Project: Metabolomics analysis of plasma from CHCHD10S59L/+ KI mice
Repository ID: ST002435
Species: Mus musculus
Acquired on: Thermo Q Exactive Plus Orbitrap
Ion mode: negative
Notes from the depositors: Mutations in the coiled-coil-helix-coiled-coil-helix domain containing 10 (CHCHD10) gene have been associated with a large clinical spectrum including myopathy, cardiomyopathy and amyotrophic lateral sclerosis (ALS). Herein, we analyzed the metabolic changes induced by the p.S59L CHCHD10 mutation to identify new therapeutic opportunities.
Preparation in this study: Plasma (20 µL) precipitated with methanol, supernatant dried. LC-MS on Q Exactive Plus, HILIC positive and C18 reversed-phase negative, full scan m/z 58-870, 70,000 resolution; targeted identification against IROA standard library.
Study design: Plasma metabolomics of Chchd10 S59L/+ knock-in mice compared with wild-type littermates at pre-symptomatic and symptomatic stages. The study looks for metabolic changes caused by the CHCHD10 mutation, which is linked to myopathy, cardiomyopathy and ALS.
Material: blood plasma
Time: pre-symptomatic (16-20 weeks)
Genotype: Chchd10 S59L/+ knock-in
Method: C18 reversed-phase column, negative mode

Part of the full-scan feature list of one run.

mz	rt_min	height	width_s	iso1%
114.933	2.31	6.2e5	10	-
229.902	2.31	3.1e5	7	-
253.919	2.31	5.3e5	6	-
247.963	2.31	3.3e5	7	-
231.854	2.31	2.1e5	43	-
222.989	2.32	2.0e5	6	-
79.956	2.32	1.6e5	16	-
118.926	2.33	3.6e5	8	-
96.934	2.33	1.7e5	6	-
97.958	2.35	6.7e5	47	-
99.925	2.35	4.4e5	2	-
153.868	2.37	2.2e5	41	-
61.987	2.38	3.2e5	34	-
226.918	2.39	2.4e5	59	-
239.887	2.39	2.4e5	53	-
247.839	2.39	7.5e5	39	-
99.924	2.39	5.4e5	4	-
183.876	2.39	3.8e5	50	-
164.947	2.39	3.2e5	12	-
204.892	2.39	3.0e5	45	-
237.888	2.39	2.3e5	49	-
243.878	2.39	1.7e5	36	-
180.912	2.40	2.6e5	51	-
194.927	2.40	2.1e5	19	-
213.888	2.40	6.8e5	56	-
144.923	2.41	5.1e5	21	-
196.885	2.41	4.6e5	48	-
169.882	2.41	2.0e5	53	-
96.934	2.43	1.9e5	5	-
99.924	2.44	4.3e5	1	-
309.871	2.45	1.6e5	50	-
205.071	2.45	2.7e5	5	-
99.924	2.46	3.8e5	1	-
96.949	2.46	2.7e5	2	-
216.909	2.47	2.8e5	33	-
96.984	2.47	1.7e5	3	-
145.050	2.47	4.8e5	7	8
118.926	2.47	3.2e5	2	-
96.984	2.49	1.7e5	2	-
293.144	2.50	1.8e5	9	-
98.963	2.51	7.1e5	51	-
99.925	2.51	4.3e5	2	-
159.029	2.51	2.1e5	16	-
130.086	2.52	9.1e5	12	8
202.108	2.52	4.3e5	10	-
390.108	2.53	4.5e5	11	-
96.934	2.53	1.7e5	6	-
260.024	2.53	3.4e5	8	8
227.067	2.55	5.4e5	5	12
273.073	2.56	3.5e5	5	-
118.926	2.57	3.3e5	7	-
99.925	2.58	4.4e5	5	-
291.866	2.58	2.5e5	54	-
96.985	2.59	1.6e5	3	-
164.947	2.62	3.0e5	22	-
118.926	2.63	2.9e5	2	-
99.925	2.63	4.1e5	2	-
118.926	2.66	3.4e5	3	-
99.925	2.66	4.4e5	3	-
87.007	2.67	3.7e5	1	-
118.926	2.71	3.2e5	1	-
61.987	2.71	2.8e5	4	-
173.045	2.71	3.6e5	5	7
115.039	2.73	3.3e5	13	-
118.926	2.74	3.1e5	3	-
61.987	2.77	2.3e5	6	-
101.023	2.77	4.5e5	372	-
99.925	2.77	4.5e5	5	-
129.018	2.77	3.1e5	14	-
118.926	2.80	3.0e5	4	-
173.008	2.82	5.0e5	11	9
147.065	2.82	4.9e5	4	8
145.050	2.82	2.2e5	1	-
61.987	2.84	2.4e5	3	-
118.926	2.84	2.8e5	1	-
99.925	2.87	4.1e5	5	-
145.050	2.88	3.1e5	16	-
118.926	2.88	3.1e5	2	-
118.926	2.91	2.8e5	3	-
99.925	2.92	4.1e5	2	-
188.002	2.92	1.6e5	7	-
275.958	2.93	1.7e5	5	-
61.987	2.95	2.3e5	3	-
118.926	2.96	3.0e5	2	-
99.925	2.99	4.2e5	5	-
205.071	3.00	2.6e5	5	-
118.926	3.00	2.5e5	1	-
61.987	3.02	2.3e5	6	-
267.074	3.03	1.9e5	11	-
99.925	3.04	4.2e5	2	-
118.926	3.07	2.8e5	4	-
118.926	3.09	2.7e5	2	-
99.925	3.10	4.7e5	7	-
90.026	3.13	2.0e5	200	-
145.050	3.15	2.2e5	9	-
118.926	3.17	2.6e5	3	-
118.926	3.19	2.7e5	3	-
61.987	3.20	2.4e5	7	-
103.039	3.24	3.1e5	143	-
99.925	3.25	4.0e5	7	-
118.926	3.25	2.5e5	1	-
61.987	3.27	2.4e5	6	-
118.926	3.31	2.9e5	2	-
87.007	3.32	4.8e5	358	-
61.987	3.32	2.5e5	1	-
145.050	3.34	3.4e5	10	-
360.957	3.36	1.6e5	6	-
99.925	3.36	5.4e5	10	-
232.059	3.36	4.1e5	6	-
324.914	3.36	3.0e5	4	11
297.939	3.37	1.7e5	4	-
312.003	3.37	1.6e5	6	-
355.000	3.37	2.1e5	6	16
308.995	3.37	8.6e5	6	8
147.044	3.37	2.2e5	5	-
294.030	3.37	2.0e5	6	-
428.068	3.37	1.8e5	4	28
288.937	3.37	1.6e5	4	-
174.828	3.38	3.4e5	276	-
326.911	3.38	2.6e5	4	-
118.926	3.38	2.6e5	5	-
299.936	3.38	1.9e5	4	18
370.128	3.38	1.9e5	6	16
142.050	3.38	1.6e5	7	-
318.010	3.39	1.7e5	6	16
118.926	3.42	2.6e5	2	-
147.065	3.43	5.3e5	5	-
118.926	3.48	2.5e5	5	-
118.926	3.53	2.5e5	3	-
179.936	3.61	2.6e5	337	-
61.987	3.61	2.3e5	17	-
118.926	3.61	2.6e5	5	-
257.914	3.64	1.6e5	222	-
118.926	3.66	2.4e5	1	-
118.926	3.72	2.5e5	5	-
188.092	3.74	1.6e5	6	-
118.926	3.77	2.5e5	4	-
245.115	3.79	3.0e5	5	-
205.936	3.84	2.0e5	287	-
113.023	3.85	3.4e5	44	7
118.926	3.86	2.6e5	3	-
117.055	3.88	2.4e5	2	-
118.926	3.89	2.4e5	2	-
117.055	3.92	3.8e5	5	6
118.926	3.94	2.4e5	6	-
170.941	3.98	1.8e5	210	-
352.854	3.99	5.0e5	272	-
118.926	4.00	2.4e5	1	-
118.926	4.02	2.3e5	2	-
285.910	4.04	2.3e5	245	-
142.050	4.06	2.0e5	16	-
118.926	4.06	2.6e5	3	-
198.936	4.09	8.5e5	262	-
118.926	4.13	2.5e5	3	-
61.987	4.16	2.4e5	39	-
118.926	4.18	2.5e5	2	-
163.941	4.25	2.4e5	237	-
118.926	4.26	2.5e5	5	-
146.960	4.33	1.8e5	96	-
118.926	4.35	2.6e5	6	-
118.926	4.40	2.4e5	2	-
227.894	4.40	2.2e5	293	-
157.862	4.43	3.9e5	200	-
118.926	4.43	2.5e5	1	-
308.099	4.44	2.1e5	338	-
117.018	4.44	2.0e5	2	-
118.926	4.51	2.4e5	5	-
283.069	4.52	1.1e6	4	12
117.018	4.52	2.2e5	3	-
118.926	4.53	2.5e5	3	-
113.925	4.59	1.9e5	44	-
118.926	4.60	2.6e5	3	-
111.019	4.60	1.8e5	68	-
122.893	4.62	4.3e5	214	-
118.926	4.64	2.7e5	4	-
233.931	4.68	3.1e5	311	-
175.061	4.69	1.9e5	5	-
117.055	4.73	3.6e5	4	-
118.926	4.75	2.6e5	5	-
113.925	4.76	2.1e5	9	-
118.926	4.80	2.5e5	2	-
117.055	4.85	5.0e5	5	7
159.066	4.85	3.3e5	7	-
118.926	4.86	2.5e5	3	-
261.979	4.86	1.7e5	5	-
235.082	4.88	6.5e5	4	10
113.925	4.88	2.1e5	9	-
309.110	4.89	4.0e5	3	14
118.926	4.92	2.6e5	2	-
128.034	4.93	4.8e5	173	-
118.926	4.93	2.4e5	2	-
176.038	4.95	1.9e5	5	-
215.033	4.96	2.9e5	1	-
94.924	4.96	1.7e5	2	-
118.926	4.97	2.3e5	2	-
113.925	4.98	2.0e5	1	-
117.018	4.99	2.7e5	30	-
164.071	5.00	4.4e5	6	-
118.926	5.00	2.4e5	3	-
113.925	5.00	2.3e5	5	-
187.941	5.00	1.8e5	308	-
236.093	5.01	2.7e5	6	15
188.092	5.01	1.6e5	5	-
118.926	5.04	2.7e5	2	-
117.055	5.06	3.1e5	14	7
117.018	5.10	2.5e5	17	-
101.060	5.10	1.7e5	27	-
118.926	5.11	2.8e5	5	-
113.925	5.11	2.7e5	7	-
287.089	5.14	1.1e6	3	11
277.060	5.14	3.0e5	3	13
365.948	5.14	2.1e5	3	12
231.932	5.15	5.1e5	376	-
118.926	5.18	2.8e5	5	-
188.092	5.18	2.7e5	5	11
158.082	5.22	5.6e5	4	10
113.925	5.23	2.5e5	3	-
187.061	5.26	8.1e5	3	10
394.011	5.26	3.3e5	4	-
287.045	5.26	2.4e5	4	15
407.173	5.26	1.7e5	3	29
333.041	5.27	2.9e5	4	15
116.049	5.27	2.3e5	3	-
348.006	5.27	7.6e5	3	14
99.925	5.27	6.5e5	101	-
113.925	5.27	3.1e5	3	-
61.987	5.27	3.1e5	90	-
118.926	5.27	2.7e5	5	-
352.065	5.29	1.8e5	3	-
249.063	5.30	2.2e5	3	-
113.925	5.30	2.7e5	2	-
204.981	5.33	8.4e5	6	7
100.003	5.33	1.8e5	4	-
206.046	5.33	1.7e5	3	-
262.034	5.33	1.7e5	3	-
117.018	5.34	2.4e5	146	-
118.926	5.36	2.7e5	2	-
118.926	5.38	2.9e5	2	-
301.057	5.39	7.1e5	3	14
113.925	5.39	2.9e5	9	-
118.926	5.40	2.7e5	1	-
261.979	5.42	3.7e5	9	10
185.043	5.42	3.1e5	8	-
241.921	5.42	1.7e5	7	-
213.004	5.42	2.1e5	5	9
118.926	5.44	2.7e5	2	-
146.053	5.45	2.1e5	29	-
118.058	5.48	3.0e5	5	-
118.926	5.50	2.7e5	2	-
428.112	5.58	7.8e5	2	20
125.023	5.58	2.8e5	9	-
113.925	5.59	3.0e5	9	-
118.926	5.59	2.8e5	5	-
118.926	5.62	2.7e5	2	-
195.077	5.63	2.7e5	5	-
113.925	5.65	2.8e5	1	-
184.061	5.66	3.5e5	4	-
286.091	5.66	2.5e5	3	12
225.088	5.66	2.0e5	5	-
203.092	5.66	1.9e5	3	-
118.926	5.67	2.7e5	4	-
176.038	5.70	8.5e5	5	-
118.926	5.72	2.6e5	2	-
117.918	5.72	1.9e5	70	-
202.018	5.73	1.6e5	4	-
357.084	5.75	4.0e5	3	18
146.960	5.75	2.5e5	88	-
118.926	5.77	2.7e5	3	-
131.070	5.77	1.9e5	4	-
200.093	5.78	2.5e5	3	-
109.065	5.79	5.6e5	3	10
153.055	5.79	3.9e5	3	9
171.066	5.80	3.4e5	3	11
212.053	5.81	2.0e5	4	-
365.136	5.82	7.6e5	4	19
113.925	5.82	3.1e5	14	-
203.082	5.83	1.8e5	5	-
118.926	5.83	3.0e5	1	-
118.926	5.86	2.8e5	1	-
189.076	5.87	3.6e5	3	11
117.918	5.88	1.9e5	2	-
118.926	5.89	2.9e5	2	-
168.066	5.93	2.1e5	5	-
118.926	5.96	2.7e5	2	-
93.033	5.96	2.0e5	3	-
164.035	5.96	2.2e5	9	9
118.926	5.97	2.7e5	4	-
190.928	5.97	2.7e5	350	-
187.061	6.02	3.0e5	6	-
175.097	6.04	2.8e5	3	11
249.038	6.04	2.1e5	4	12
328.163	6.04	3.0e5	3	17
118.926	6.06	2.7e5	1	-
202.108	6.07	2.4e5	3	14
117.918	6.08	2.1e5	16	-
99.925	6.10	7.0e5	58	-
236.930	6.10	1.9e5	59	-
118.926	6.11	2.6e5	1	-
132.867	6.12	3.2e5	54	-
118.926	6.13	2.9e5	3	-
61.987	6.15	3.1e5	56	-
101.060	6.20	4.4e5	52	-
270.121	6.20	1.6e5	3	-
204.981	6.22	2.7e5	10	-
168.066	6.24	3.0e5	4	13
289.974	6.25	3.1e5	56	-
131.070	6.25	3.2e5	4	-
259.130	6.27	3.9e5	3	13
207.114	6.27	2.1e5	4	-
146.053	6.27	4.1e5	52	-
202.108	6.29	6.5e5	3	11
118.926	6.29	2.9e5	2	-
156.066	6.29	5.4e5	4	10
167.032	6.30	8.0e5	50	-
274.003	6.30	2.0e5	8	-
118.926	6.31	2.6e5	2	-
229.003	6.33	1.7e5	49	-
118.926	6.35	2.6e5	2	-
96.968	6.35	3.9e5	13	-
158.082	6.35	3.0e5	5	-
117.918	6.36	2.3e5	28	-
385.091	6.36	2.7e5	3	17
113.925	6.37	3.7e5	32	-
118.926	6.37	2.9e5	3	-
224.129	6.38	1.6e5	3	-
144.045	6.40	8.0e5	5	-
169.014	6.44	3.3e5	4	8
185.045	6.45	1.7e5	4	-
199.061	6.45	1.5e5	5	-
190.054	6.46	5.3e5	4	8
118.926	6.47	2.9e5	4	-
118.926	6.50	3.2e5	2	-
222.077	6.52	5.1e5	4	-
118.926	6.53	2.7e5	3	-
285.183	6.53	2.6e5	3	17
227.104	6.53	1.7e5	7	-
96.968	6.58	4.0e5	19	-
226.070	6.59	2.0e5	4	-
174.022	6.61	1.0e6	6	7
219.087	6.68	6.0e5	26	-
171.066	6.68	1.6e5	41	-
118.926	6.70	3.0e5	2	-
232.976	6.71	2.6e5	9	-
207.066	6.71	1.6e5	4	-
118.926	6.73	2.8e5	2	-
146.960	6.73	3.3e5	61	-
189.076	6.73	1.8e5	44	14
146.938	6.74	2.3e5	365	-
202.108	6.74	9.3e5	5	10
117.918	6.74	2.3e5	12	-
321.150	6.77	4.4e5	3	15
328.163	6.77	2.3e5	3	17
139.039	6.78	5.2e5	27	-
123.032	6.78	2.6e5	3	-
122.024	6.78	1.9e5	9	-
250.034	6.78	4.1e5	3	14
182.045	6.78	6.0e5	3	9
314.209	6.79	1.9e5	3	21
118.926	6.80	2.8e5	2	-
118.926	6.83	2.9e5	3	-
83.049	6.85	1.6e5	5	-
127.039	6.86	6.3e5	4	8
118.926	6.87	2.9e5	3	-
218.977	6.87	1.6e5	8	-
387.115	6.89	2.8e5	1	-
244.119	6.90	9.2e5	5	13
217.985	6.90	2.6e5	8	-
132.867	6.92	4.0e5	59	-
226.108	6.92	2.6e5	5	15
137.023	6.92	1.9e5	11	-
279.103	6.92	2.7e5	4	15
113.023	6.94	2.6e5	248	-
118.926	6.94	2.8e5	2	-
293.115	6.95	7.8e5	3	16
251.114	6.96	2.9e5	7	-
118.926	6.99	3.0e5	3	-
145.076	6.99	1.8e5	5	-
143.070	6.99	3.6e5	4	12
158.082	7.02	9.7e5	4	9
118.926	7.02	2.9e5	1	-
109.028	7.02	1.6e5	21	-
117.918	7.02	2.5e5	17	-
118.926	7.04	2.5e5	1	-
246.992	7.06	2.2e5	7	-
118.926	7.08	2.8e5	5	-
425.103	7.10	2.0e5	3	28
99.925	7.10	7.9e5	50	-
134.874	7.10	2.8e5	131	-
178.977	7.10	1.8e5	307	-
236.010	7.11	6.6e5	4	-
308.010	7.11	5.7e5	4	-
277.977	7.11	4.9e5	4	10
113.925	7.11	4.8e5	43	-
368.980	7.11	4.1e5	4	16
61.987	7.11	3.2e5	26	-
314.027	7.11	3.0e5	4	14
355.000	7.11	3.0e5	4	17
317.969	7.11	2.1e5	4	-
306.980	7.11	1.5e5	4	-
357.110	7.11	3.2e5	3	24
